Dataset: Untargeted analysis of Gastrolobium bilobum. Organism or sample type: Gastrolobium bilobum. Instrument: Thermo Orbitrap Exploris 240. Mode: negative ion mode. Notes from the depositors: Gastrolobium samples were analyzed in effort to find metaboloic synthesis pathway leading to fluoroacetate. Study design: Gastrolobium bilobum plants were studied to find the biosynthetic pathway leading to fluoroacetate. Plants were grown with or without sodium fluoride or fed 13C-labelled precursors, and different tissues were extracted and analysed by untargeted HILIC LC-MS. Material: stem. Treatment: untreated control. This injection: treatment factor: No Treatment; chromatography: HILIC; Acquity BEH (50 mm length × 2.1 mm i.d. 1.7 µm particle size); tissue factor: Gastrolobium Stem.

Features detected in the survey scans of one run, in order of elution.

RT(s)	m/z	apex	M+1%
114	144.9919	1.1e5	-
114	219.0147	8.5e4	-
114	203.0562	8.2e4	-
114	193.0388	4.9e4	-
114	79.0176	4.8e4	-
114	99.0088	4.7e4	-
114	212.9792	3.5e5	-
114	191.0561	2.6e5	-
114	210.8840	1.5e5	-
114	212.8817	1.4e5	-
114	367.0649	1.1e5	-
114	133.0507	1.1e5	-
114	285.9084	7.7e4	-
114	305.0125	7.1e4	-
114	229.9372	5.1e5	-
114	299.9191	5.0e5	-
114	296.9815	2.5e5	-
114	188.8876	7.5e4	-
114	191.0198	7.0e4	-
114	192.8902	4.7e4	-
114	59.0130	4.5e5	-
114	233.9296	2.3e5	-
114	188.9420	1.0e5	-
114	323.0152	1.0e5	-
114	240.8708	5.4e4	-
114	316.9968	5.5e5	-
114	479.1148	4.5e5	-
114	401.0679	3.7e5	-
114	316.9680	3.7e5	-
114	281.0618	3.4e5	-
114	219.0874	3.1e5	-
114	195.0639	2.4e5	-
114	255.0278	1.9e5	-
114	438.1610	1.8e5	-
114	391.0026	1.2e5	-
114	236.8305	8.3e4	-
114	344.9791	2.6e5	-
114	213.0744	2.6e5	-
114	501.0969	2.5e5	-
114	285.0593	1.7e5	-
114	227.0598	1.3e5	-
114	241.0695	1.2e5	-
114	569.0840	1.0e5	-
114	363.9732	9.2e4	-
114	189.8888	7.2e4	-
114	375.0286	4.4e5	16
114	68.9957	3.9e5	-
114	318.9798	3.5e5	-
114	244.9854	1.9e5	-
114	160.0616	1.6e5	-
114	227.0541	1.4e5	-
114	190.8883	1.3e5	-
114	491.1411	1.3e5	-
114	186.8879	6.1e4	-
115	93.0079	5.6e5	-
115	161.0456	5.2e5	-
115	266.0881	4.3e5	-
115	209.0667	3.3e5	-
115	119.0350	3.3e5	-
115	71.0138	3.2e5	-
115	143.0350	3.2e5	-
115	443.0161	3.2e5	-
115	101.0244	2.9e5	-
115	343.0456	2.5e5	-
115	234.8323	1.9e5	-
115	511.0031	1.6e5	-
115	194.9886	9.4e4	-
115	255.0721	8.0e4	-
115	394.8908	4.1e5	-
115	98.9068	2.6e5	-
115	332.9219	1.2e5	-
115	100.9046	1.2e5	-
115	123.9021	1.2e5	-
115	142.8966	1.2e5	-
115	249.9639	1.1e5	-
115	530.8656	8.9e4	-
115	192.8406	6.1e4	-
115	468.8965	1.0e5	-
115	155.8741	1.8e5	-
115	224.8035	1.5e5	-
115	96.0203	5.8e4	-
115	656.8851	3.2e5	-
115	724.8723	2.5e5	-
115	690.8786	2.0e5	-
115	860.8475	6.0e4	-
115	657.3869	5.8e4	-
115	664.8724	4.7e4	-
115	588.8976	5.1e5	12
115	622.8913	1.5e5	-
115	758.8663	1.2e5	-
115	792.8594	1.1e5	-
115	698.8660	5.3e4	-
116	113.9889	4.0e5	-
116	536.8842	6.8e4	-
116	121.9131	4.4e4	-
116	293.1242	3.5e5	13
116	386.9398	5.2e4	-
116	604.8709	4.6e4	-
116	71.0138	1.4e5	-
116	220.0827	6.4e4	-
116	361.1117	4.5e4	-
116	293.0491	4.4e5	11
116	275.0387	7.1e4	-
116	226.0650	1.8e5	-
116	59.0138	1.4e5	-
116	131.0350	1.1e5	-
116	385.9388	1.1e5	-
116	294.9821	5.2e4	-
116	318.9523	5.1e4	-
116	329.0878	4.5e4	-
116	101.0244	2.3e5	-
116	68.9957	1.6e5	-
116	175.0248	1.0e5	-
116	145.0143	9.7e4	-
116	371.1196	6.9e4	-
116	227.0660	5.0e4	-
116	207.0510	4.8e5	12
116	209.0667	3.3e5	-
116	119.0350	3.0e5	-
116	227.0774	1.9e5	-
116	343.1246	1.9e5	-
116	300.9741	8.7e4	-
116	97.0119	8.2e4	-
116	223.0613	4.7e4	-
117	181.0718	4.6e5	-
117	161.0456	4.2e5	7
117	163.0612	1.2e5	-
117	84.9907	8.0e4	-
117	325.1141	5.5e4	-
117	87.0087	1.5e5	-
117	114.9899	1.3e5	-
117	299.0985	1.1e5	-
117	323.1347	6.1e4	-
117	269.0880	4.6e4	-
117	297.1194	4.5e4	-
117	173.0455	9.1e4	-
117	229.0484	6.6e4	-
117	307.0647	1.1e5	-
117	232.9867	6.1e4	-
117	250.9761	5.2e4	-
117	368.9615	5.0e4	-
117	436.9488	4.5e4	-
117	173.9262	4.1e5	-
117	129.9363	2.4e5	-
118	215.0328	8.5e4	-
118	100.9050	6.7e4	-
118	157.8719	9.5e4	-
118	101.9338	4.8e4	-
118	598.8531	4.6e4	-
118	68.9958	1.4e5	-
118	210.8840	7.7e4	-
118	57.9757	5.6e4	-
118	145.9236	5.5e4	-
118	329.1091	2.8e5	14
118	462.8784	1.2e5	-
118	182.9778	1.1e5	-
118	138.8602	1.1e5	-
118	182.9993	1.0e5	-
118	397.0965	9.6e4	-
118	346.0992	4.8e4	-
118	144.9235	4.6e5	-
118	100.9336	4.4e5	-
118	226.8012	9.0e4	-
118	194.9058	7.8e4	-
118	192.9288	5.2e4	-
118	530.8655	7.7e4	-
118	238.9317	4.7e4	-
119	394.8907	3.5e5	12
119	173.0067	9.5e4	-
119	306.9192	5.9e4	-
119	455.1017	6.8e4	-
119	387.1147	2.1e5	17
119	180.8997	6.6e4	-
119	189.0405	5.2e4	-
119	294.9824	5.0e4	-
119	116.9285	1.6e5	-
119	189.9969	1.0e5	-
119	293.0490	4.8e4	-
119	105.0193	3.2e5	-
119	129.9758	2.9e5	-
119	68.9958	1.8e5	-
119	163.0612	9.2e4	-
119	233.9299	7.9e4	-
119	218.9644	7.3e4	-
119	205.0354	5.5e4	-
119	273.0203	5.1e4	-
119	177.9032	5.0e4	-
119	262.9770	4.9e4	-
119	172.9578	4.8e4	-
120	146.0346	5.3e4	-
120	142.9818	4.6e4	-
120	240.9943	4.6e4	-
120	99.0088	4.5e4	-
120	435.8940	1.0e5	-
120	204.0856	8.0e4	-
120	247.9600	7.7e4	-
120	264.9344	5.3e4	-
120	368.9077	4.5e4	-
120	326.9034	2.7e5	-
120	136.8630	5.3e5	-
